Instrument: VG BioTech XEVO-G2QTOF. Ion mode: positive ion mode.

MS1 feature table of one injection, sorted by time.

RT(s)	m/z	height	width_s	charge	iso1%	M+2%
888	142.961	4.8e2	2	-	-	-
889	145.930	7.0e2	2	-	-	-
889	171.151	3.6e2	1	-	-	-
889	107.950	3.8e2	3	-	-	-
890	182.982	3.9e2	1	-	-	-
890	184.986	3.6e2	1	-	-	-
890	139.964	6.7e2	3	-	-	-
891	96.962	8.1e2	1	-	-	-
891	145.931	6.5e2	1	-	-	-
891	142.962	7.4e2	4	-	-	-
891	156.966	5.4e2	1	-	-	-
892	142.964	5.5e2	1	-	-	-
892	117.935	7.2e2	1	-	-	-
892	182.985	5.1e2	1	-	-	-
893	161.971	3.9e2	4	-	-	-
893	182.964	3.6e2	1	-	-	-
894	184.984	4.3e2	1	-	-	-
894	159.968	6.8e2	3	-	-	-
894	107.951	3.5e2	2	-	-	-
897	159.962	4.0e2	1	-	-	-
897	184.988	4.0e2	1	-	-	-
897	159.970	5.9e2	1	-	-	-
897	117.930	5.0e2	1	-	-	-
